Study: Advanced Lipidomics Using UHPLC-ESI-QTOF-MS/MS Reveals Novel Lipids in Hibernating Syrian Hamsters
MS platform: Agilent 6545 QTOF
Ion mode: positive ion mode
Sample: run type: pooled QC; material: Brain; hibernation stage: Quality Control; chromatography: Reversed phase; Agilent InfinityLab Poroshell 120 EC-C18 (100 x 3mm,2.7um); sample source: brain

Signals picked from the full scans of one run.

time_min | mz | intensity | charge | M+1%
12.33 | 695.537 | 4.0e3 | 1 | 35
12.33 | 679.563 | 3.8e3 | - | -
12.33 | 840.701 | 2.2e3 | - | -
12.33 | 935.723 | 2.1e3 | - | -
12.33 | 896.711 | 1.4e3 | 1 | 71
12.33 | 1523.988 | 1.0e3 | - | -
12.33 | 202.216 | 8.6e2 | - | -
12.33 | 540.533 | 8.5e2 | - | -
12.33 | 781.702 | 8.3e2 | - | -
12.35 | 1064.836 | 3.1e3 | 1 | 73
12.35 | 1032.798 | 1.9e3 | - | -
12.35 | 752.719 | 1.8e3 | - | -
12.35 | 128.126 | 1.2e3 | - | -
12.35 | 389.396 | 7.6e2 | - | -
12.35 | 762.602 | 7.6e2 | - | -
12.36 | 1090.851 | 4.1e3 | 1 | 81
12.36 | 726.707 | 3.0e3 | 1 | 50
12.36 | 823.713 | 2.4e3 | - | -
12.36 | 1495.957 | 2.2e3 | - | -
12.36 | 1040.832 | 2.2e3 | 1 | 83
12.36 | 1474.978 | 1.9e3 | - | -
12.36 | 671.626 | 1.3e3 | - | -
12.36 | 1517.938 | 1.1e3 | - | -
12.36 | 789.631 | 1.1e3 | - | -
12.36 | 613.586 | 1.1e3 | - | -
12.36 | 717.651 | 1.1e3 | - | -
12.36 | 782.687 | 1.0e3 | - | -
12.36 | 892.832 | 1.0e3 | - | -
12.36 | 795.715 | 9.9e2 | - | -
12.38 | 1066.851 | 3.8e3 | 1 | 74
12.38 | 839.710 | 2.4e3 | - | -
12.38 | 1521.973 | 2.2e3 | - | -
12.38 | 635.501 | 1.8e3 | - | -
12.38 | 1500.996 | 1.7e3 | - | -
12.38 | 991.937 | 1.5e3 | 1 | 62
12.38 | 724.690 | 1.2e3 | - | -
12.38 | 185.168 | 9.2e2 | - | -
12.38 | 798.680 | 8.9e2 | - | -
12.38 | 749.639 | 8.2e2 | - | -
12.38 | 868.743 | 8.1e2 | - | -
12.38 | 888.567 | 7.9e2 | - | -
12.38 | 950.904 | 7.9e2 | - | -
12.40 | 395.305 | 6.7e3 | - | -
12.40 | 808.618 | 6.4e3 | 1 | 54
12.40 | 409.321 | 5.7e3 | - | -
12.40 | 614.572 | 5.6e3 | 1 | 38
12.40 | 619.527 | 5.1e3 | 1 | 39
12.40 | 425.399 | 5.1e3 | 1 | 34
12.40 | 834.634 | 5.0e3 | 1 | 49
12.40 | 429.289 | 4.3e3 | - | -
12.40 | 830.600 | 3.7e3 | 1 | 47
12.40 | 1100.871 | 3.1e3 | 1 | 69
12.40 | 1076.870 | 2.6e3 | 1 | 69
12.40 | 856.616 | 2.5e3 | 1 | 46
12.40 | 437.352 | 2.2e3 | - | -
12.40 | 481.462 | 2.1e3 | - | -
12.40 | 842.695 | 1.8e3 | - | -
12.40 | 818.716 | 1.7e3 | - | -
12.40 | 597.487 | 1.6e3 | - | -
12.40 | 597.549 | 1.4e3 | - | -
12.40 | 196.181 | 1.2e3 | - | -
12.40 | 841.688 | 1.2e3 | - | -
12.41 | 443.305 | 5.2e3 | - | -
12.41 | 423.337 | 4.5e3 | 1 | 28
12.41 | 457.321 | 3.7e3 | - | -
12.41 | 1449.977 | 2.5e3 | - | -
12.41 | 1471.959 | 2.3e3 | 1 | 90
12.41 | 853.741 | 1.8e3 | - | -
12.41 | 676.622 | 1.8e3 | 1 | 52
12.41 | 623.503 | 1.7e3 | - | -
12.41 | 681.579 | 1.4e3 | - | -
12.41 | 854.723 | 1.3e3 | - | -
12.41 | 958.738 | 9.1e2 | - | -
12.41 | 796.702 | 9.0e2 | - | -
12.41 | 909.785 | 8.6e2 | - | -
12.41 | 972.754 | 7.6e2 | - | -
12.43 | 655.564 | 4.7e3 | - | -
12.43 | 883.694 | 3.4e3 | 1 | 74
12.43 | 671.537 | 2.6e3 | - | -
12.43 | 650.608 | 2.4e3 | 1 | 57
12.43 | 415.274 | 1.6e3 | - | -
12.43 | 367.321 | 1.1e3 | - | -
12.45 | 633.581 | 3.2e3 | - | -
12.45 | 1476.996 | 1.5e3 | - | -
12.45 | 607.569 | 1.4e3 | - | -
12.45 | 1048.840 | 1.3e3 | - | -
12.45 | 811.712 | 1.1e3 | - | -
12.45 | 621.628 | 1.1e3 | - | -
12.45 | 1520.960 | 7.6e2 | - | -
12.46 | 858.695 | 5.2e3 | 1 | 53
12.46 | 689.547 | 5.1e3 | 1 | 40
12.46 | 1128.315 | 3.7e3 | 1 | 111
12.46 | 699.590 | 3.2e3 | 1 | 39
12.46 | 1116.867 | 2.9e3 | 1 | 69
12.46 | 694.636 | 2.0e3 | - | -
12.46 | 709.645 | 1.9e3 | 1 | 59
12.46 | 829.692 | 1.5e3 | - | -
12.46 | 1075.860 | 1.4e3 | - | -
12.46 | 716.561 | 9.3e2 | - | -
12.46 | 854.758 | 9.3e2 | - | -
12.46 | 732.546 | 8.5e2 | - | -
12.48 | 916.747 | 1.9e3 | 1 | 62
12.48 | 1497.972 | 1.7e3 | - | -
12.48 | 1016.802 | 1.5e3 | - | -
12.48 | 957.736 | 1.4e3 | - | -
12.48 | 696.693 | 1.4e3 | - | -
12.48 | 971.752 | 1.1e3 | - | -
12.48 | 766.737 | 7.7e2 | - | -
12.48 | 809.733 | 7.4e2 | - | -
12.50 | 1052.871 | 7.5e3 | 1 | 66
12.50 | 637.624 | 6.9e3 | 1 | 48
12.50 | 1050.857 | 6.6e3 | 1 | 62
12.50 | 1026.856 | 4.0e3 | 1 | 64
12.50 | 734.713 | 2.8e3 | 1 | 64
12.50 | 666.686 | 2.6e3 | - | -
12.50 | 1024.841 | 2.4e3 | - | -
12.50 | 992.803 | 2.2e3 | - | -
12.50 | 692.702 | 1.9e3 | - | -
12.50 | 659.596 | 1.7e3 | 1 | 51
12.50 | 1078.886 | 1.6e3 | 1 | 78
12.50 | 746.565 | 1.5e3 | - | -
12.50 | 635.599 | 1.3e3 | - | -
12.50 | 763.638 | 1.1e3 | - | -
12.50 | 711.625 | 1.0e3 | - | -
12.50 | 1519.955 | 1.0e3 | - | -
12.50 | 623.572 | 8.4e2 | - | -
12.51 | 657.578 | 4.3e3 | 1 | 48
12.51 | 771.641 | 3.6e3 | 1 | 54
12.51 | 631.563 | 3.3e3 | 1 | 44
12.51 | 849.678 | 2.7e3 | 1 | 56
12.51 | 626.608 | 2.4e3 | - | -
12.51 | 852.748 | 2.3e3 | - | -
12.51 | 1502.005 | 2.0e3 | 1 | 94
12.51 | 1523.988 | 2.0e3 | 1 | 109
12.51 | 740.722 | 2.0e3 | - | -
12.51 | 653.631 | 1.8e3 | - | -
12.51 | 838.735 | 1.8e3 | - | -
12.51 | 649.518 | 1.5e3 | - | -
12.51 | 712.682 | 1.2e3 | - | -
12.51 | 693.650 | 1.2e3 | - | -
12.51 | 143.125 | 1.1e3 | - | -
12.51 | 868.760 | 9.1e2 | - | -
12.51 | 860.638 | 8.6e2 | - | -
12.51 | 133.086 | 7.9e2 | - | -
12.53 | 725.640 | 3.1e3 | 1 | 49
12.53 | 657.581 | 2.8e3 | - | -
12.53 | 1109.374 | 1.8e3 | - | -
12.53 | 1111.374 | 1.7e3 | - | -
12.53 | 670.616 | 1.7e3 | 1 | 44
12.53 | 684.613 | 1.6e3 | - | -
12.53 | 627.606 | 1.6e3 | - | -
12.53 | 685.617 | 1.4e3 | - | -
12.53 | 800.656 | 1.4e3 | - | -
12.53 | 1545.970 | 1.2e3 | - | -
12.53 | 129.109 | 8.2e2 | - | -
12.55 | 1092.867 | 4.1e3 | - | -
12.55 | 830.698 | 4.0e3 | 1 | 56
12.55 | 856.712 | 3.8e3 | 1 | 49
12.55 | 737.572 | 3.5e3 | - | -
12.55 | 628.590 | 1.3e3 | - | -
12.55 | 633.543 | 1.3e3 | - | -
12.55 | 1068.347 | 1.2e3 | 1 | 82
12.55 | 439.415 | 1.0e3 | - | -
12.55 | 683.597 | 8.8e2 | - | -
12.55 | 226.988 | 8.5e2 | - | -
12.55 | 1050.787 | 8.1e2 | - | -
12.55 | 194.118 | 7.9e2 | - | -
12.55 | 923.799 | 7.8e2 | - | -
12.56 | 732.617 | 4.1e3 | 1 | 52
12.56 | 1451.991 | 2.3e3 | 1 | 99
12.56 | 1473.974 | 2.3e3 | 1 | 106
12.56 | 625.518 | 2.3e3 | 1 | 53
12.56 | 1094.878 | 1.5e3 | - | -
12.56 | 1495.955 | 1.5e3 | - | -
12.56 | 753.547 | 1.3e3 | - | -
12.56 | 788.616 | 1.2e3 | - | -
12.56 | 804.684 | 8.7e2 | - | -
12.58 | 851.745 | 3.9e3 | - | -
12.58 | 1478.007 | 2.6e3 | 1 | 83
12.58 | 1499.988 | 2.5e3 | 1 | 79
12.58 | 1068.867 | 2.2e3 | - | -
12.58 | 396.308 | 1.6e3 | - | -
12.58 | 1042.850 | 1.5e3 | - | -
12.58 | 410.324 | 1.5e3 | - | -
12.58 | 444.308 | 1.3e3 | - | -
12.58 | 1101.875 | 1.3e3 | 1 | 107
12.58 | 458.324 | 1.2e3 | - | -
12.58 | 868.775 | 1.1e3 | - | -
12.58 | 881.756 | 1.0e3 | - | -
12.58 | 202.217 | 1.0e3 | - | -
12.58 | 921.863 | 8.3e2 | - | -
12.58 | 575.469 | 7.5e2 | - | -
12.60 | 1203.333 | 3.9e3 | 1 | 87
12.60 | 1202.332 | 3.0e3 | - | -
12.60 | 898.726 | 2.9e3 | 1 | 72
12.60 | 575.503 | 2.3e3 | 1 | 44
12.60 | 985.767 | 1.5e3 | 1 | 69
12.60 | 1521.970 | 1.4e3 | - | -
12.60 | 956.779 | 1.3e3 | - | -
12.60 | 430.293 | 1.3e3 | - | -
